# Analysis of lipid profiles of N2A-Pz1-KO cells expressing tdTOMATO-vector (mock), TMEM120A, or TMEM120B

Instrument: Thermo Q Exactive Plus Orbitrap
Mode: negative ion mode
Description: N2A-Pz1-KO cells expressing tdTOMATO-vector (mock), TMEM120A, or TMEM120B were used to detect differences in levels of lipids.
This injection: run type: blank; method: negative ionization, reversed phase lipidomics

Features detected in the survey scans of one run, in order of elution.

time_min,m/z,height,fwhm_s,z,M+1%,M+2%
8.58,844.951,2.9e4,13,-,-,-
8.58,375.182,2.0e4,12,-,-,-
8.58,404.985,2.0e4,16,-,-,-
8.60,327.191,4.7e4,7,-,-,-
8.60,431.209,2.2e4,16,-,-,-
8.60,490.194,1.7e4,16,-,-,-
8.61,239.129,3.0e4,5,-,-,-
8.61,410.162,2.9e4,15,-,-,-
8.64,239.129,3.1e4,13,-,-,-
8.67,343.170,2.9e4,12,-,-,-
8.68,293.212,1.9e4,23,-,-,-
8.70,485.069,2.1e4,9,-,-,-
8.72,311.259,2.1e4,16,-,-,-
8.74,285.244,5.0e4,53,-,-,-
8.74,894.947,2.1e4,12,-,-,-
8.74,351.215,1.9e4,35,-,-,-
8.80,286.210,3.0e4,12,-,-,-
8.81,279.164,1.7e4,15,-,-,-
8.81,337.205,6.4e4,11,1,22,-
8.81,261.150,2.8e4,9,-,-,-
8.81,316.249,2.4e4,15,-,-,-
8.82,307.195,3.7e4,12,-,-,-
8.84,217.035,7.5e4,63,-,-,-
8.85,222.158,4.3e4,10,-,-,-
8.87,257.155,2.1e4,5,-,-,-
8.88,619.020,2.5e4,137,-,-,-
8.88,381.232,2.3e4,12,-,-,-
8.88,403.195,2.2e4,16,-,-,-
8.88,231.139,2.0e4,12,-,-,-
8.89,341.207,3.3e4,14,-,-,-
8.89,342.199,2.0e4,12,-,-,-
8.89,359.148,1.8e4,13,-,-,-
8.90,503.206,4.5e4,14,-,-,-
8.90,239.129,2.6e4,22,-,-,-
8.90,315.196,1.8e4,10,-,-,-
8.90,253.145,1.7e4,7,-,-,-
8.91,383.169,2.4e4,12,-,-,-
8.91,234.150,2.1e4,12,-,-,-
8.92,353.214,2.5e4,15,-,-,-
8.94,309.146,5.8e4,17,1,18,-
8.94,470.756,2.0e4,12,-,-,-
8.94,314.115,1.8e4,13,-,-,-
8.94,585.209,2.4e4,9,-,-,-
8.95,224.023,2.6e4,32,-,-,-
8.96,305.176,1.7e4,18,-,-,-
8.98,404.338,4.8e4,13,-,-,-
8.99,346.145,7.1e4,12,-,-,-
9.00,264.034,2.8e4,25,-,-,-
9.07,200.174,6.7e4,6,-,-,-
9.08,305.195,3.1e4,12,-,-,-
9.08,279.158,2.0e4,12,-,-,-
9.09,363.176,2.8e4,9,-,-,-
9.10,300.226,7.7e4,13,-,-,-
9.10,381.226,2.5e4,11,-,-,-
9.10,303.179,1.8e4,10,-,-,-
9.12,200.174,7.6e4,7,-,-,-
9.12,281.173,5.5e4,12,-,-,-
9.19,281.212,3.7e4,17,-,-,-
9.19,471.764,1.7e4,10,-,-,-
9.19,226.058,5.7e4,33,-,-,-
9.19,295.228,4.2e4,23,1,23,-
9.19,250.153,3.9e4,11,-,-,-
9.20,240.059,3.3e4,11,-,-,-
9.20,347.011,1.9e4,134,-,-,-
9.21,283.228,5.1e4,64,-,-,-
9.21,330.265,2.1e4,11,-,-,-
9.22,223.028,5.4e4,11,-,-,-
9.23,321.210,6.2e4,12,-,-,-
9.24,497.002,2.2e4,15,-,-,-
9.25,435.252,1.8e4,13,-,-,-
9.26,217.035,8.0e4,4,-,-,-
9.27,471.262,2.7e4,23,-,-,-
9.28,388.307,3.8e4,12,-,-,-
9.29,315.254,2.4e4,35,-,-,-
9.31,274.145,2.3e4,20,-,-,-
9.32,430.354,2.4e4,18,-,-,-
9.34,339.290,3.4e4,13,1,32,-
9.36,545.355,2.2e4,12,-,-,-
9.37,217.035,7.9e4,5,-,-,-
9.39,226.058,5.5e4,12,-,-,-
9.39,211.170,4.9e4,36,-,-,-
9.41,327.156,1.8e4,19,-,-,-
9.45,239.060,4.2e4,5,-,-,-
9.45,412.343,2.8e4,11,-,-,-
9.45,428.338,2.5e4,11,-,-,-
9.45,409.088,2.5e4,33,-,-,-
9.45,222.986,1.9e4,50,-,-,-
9.46,295.189,3.2e4,12,-,-,-
9.48,363.176,5.4e4,9,-,-,-
9.49,411.085,2.8e4,30,1,25,-
9.50,295.158,1.8e4,11,-,-,-
9.50,609.186,1.8e4,10,-,-,-
9.50,319.210,1.7e4,13,-,-,-
9.51,313.238,3.1e4,29,1,26,-
9.51,224.023,3.1e4,28,-,-,-
9.51,305.195,2.7e4,9,-,-,-
9.51,527.182,2.7e4,11,-,-,-
9.51,445.180,3.0e4,13,-,-,-
9.52,239.129,2.7e4,25,-,-,-
9.52,388.155,2.0e4,13,-,-,-
9.53,261.188,2.4e4,10,-,-,-
9.55,356.187,4.2e4,10,-,-,-
9.56,206.007,7.8e4,15,-,-,-
9.58,298.247,4.3e4,44,-,-,-
9.59,351.215,2.3e4,11,-,-,-
9.64,489.277,2.2e4,9,-,-,-
9.68,264.034,2.8e4,50,-,-,-
9.70,278.176,3.1e4,16,-,-,-
9.72,220.028,7.2e4,2,-,-,-
9.73,410.328,2.4e4,12,-,-,-
9.76,226.058,5.7e4,22,-,-,-
9.78,239.129,2.7e4,15,-,-,-
9.83,665.355,1.8e4,24,-,-,-
9.89,223.028,6.4e4,10,-,-,-
9.89,264.034,3.2e4,10,-,-,-
9.89,593.020,2.4e4,21,-,-,-
9.90,314.078,2.8e4,11,-,-,-
9.93,240.059,4.5e4,10,-,-,-
9.93,241.057,2.7e4,11,-,-,-
9.93,224.023,2.6e4,25,-,-,-
9.96,306.135,2.6e4,11,-,-,-
9.97,295.189,2.7e4,20,-,-,-
10.00,432.369,3.3e4,13,-,-,-
10.01,327.254,2.1e4,19,-,-,-
10.05,349.242,2.8e4,12,-,-,-
10.07,485.003,2.8e4,116,-,-,-
10.13,633.035,3.7e4,165,-,-,-
10.13,246.987,2.3e4,65,-,-,-
10.15,389.270,5.6e4,20,-,-,-
10.15,220.991,6.1e4,146,-,-,-
10.16,226.058,7.7e4,51,-,-,-
10.17,671.267,6.4e4,10,1,37,36
10.17,239.034,3.8e4,19,-,-,-
10.17,251.202,2.1e4,9,-,-,-
10.17,202.950,1.7e4,13,-,-,-
10.18,306.026,5.9e4,170,-,-,-
10.18,235.022,5.0e4,80,-,-,-
10.18,758.333,2.2e4,6,-,-,-
10.19,381.205,5.2e4,10,-,-,-
10.19,795.275,3.9e4,10,-,-,-
10.19,321.204,3.8e4,12,-,-,-
10.20,681.298,4.1e4,8,1,44,-
10.20,345.226,4.1e4,11,-,-,-
10.20,361.219,3.9e4,11,-,-,-
10.20,356.186,2.7e4,10,-,-,-
10.21,341.269,2.8e4,11,-,-,-
10.21,483.262,2.1e4,8,-,-,-
10.21,278.033,2.1e4,81,-,-,-
10.21,545.210,1.9e4,8,-,-,-
10.21,324.224,1.8e4,9,-,-,-
10.22,757.330,3.6e4,9,-,-,-
10.22,699.291,3.0e4,11,-,-,-
10.22,232.085,2.8e4,9,-,-,-
10.22,417.322,2.3e4,17,-,-,-
10.22,767.245,1.9e4,10,-,-,-
10.22,796.278,2.2e4,11,-,-,-
10.22,579.005,1.9e4,19,-,-,-
10.23,347.242,6.0e4,12,-,-,-
10.23,440.998,3.0e4,49,-,-,-
10.24,323.220,7.3e4,11,-,-,-
10.24,346.245,2.8e4,11,-,-,-
10.24,337.205,2.0e4,12,-,-,-
10.25,303.235,4.3e4,11,-,-,-
10.25,463.208,2.6e4,10,-,-,-
10.25,405.224,2.6e4,12,-,-,-
10.25,344.230,2.1e4,9,-,-,-
10.26,487.226,2.2e4,8,-,-,-
10.27,286.039,2.6e4,32,-,-,-
10.27,313.275,2.5e4,10,-,-,-
10.28,537.016,6.3e4,209,-,-,-
10.28,381.337,2.7e4,15,-,-,-
10.33,403.000,4.0e4,204,-,-,-
10.33,389.001,2.3e4,24,-,-,-
10.34,320.997,3.9e4,164,-,-,-
10.36,599.032,1.8e4,56,-,-,-
10.38,433.317,2.8e4,11,-,-,-
10.39,387.004,2.9e4,24,-,-,-
10.39,385.007,1.9e4,35,-,-,-
10.46,267.052,2.1e4,13,-,-,-
10.47,473.211,4.0e4,11,-,-,-
10.47,323.190,2.7e4,9,-,-,-
10.47,637.217,2.1e4,7,-,-,-
10.48,391.208,6.1e4,10,-,-,-
10.48,555.214,3.4e4,9,-,-,-
10.48,297.005,2.1e4,36,-,-,-
10.49,333.226,4.5e4,10,-,-,-
10.49,298.247,3.5e4,10,-,-,-
10.49,332.230,2.3e4,10,-,-,-
10.50,289.219,5.0e4,10,1,22,-
10.50,410.993,2.7e4,50,-,-,-
10.50,482.756,2.4e4,10,-,-,-
10.50,526.966,1.8e4,21,-,-,-
10.51,362.982,4.9e4,152,-,-,-
10.53,264.034,4.4e4,78,-,-,-
10.53,420.965,2.1e4,35,-,-,-
10.53,362.960,2.1e4,10,-,-,-
10.54,239.060,6.9e4,5,-,-,-
10.55,314.078,7.3e4,11,-,-,-
10.57,422.962,2.0e4,20,-,-,-
10.58,297.047,2.1e4,11,-,-,-
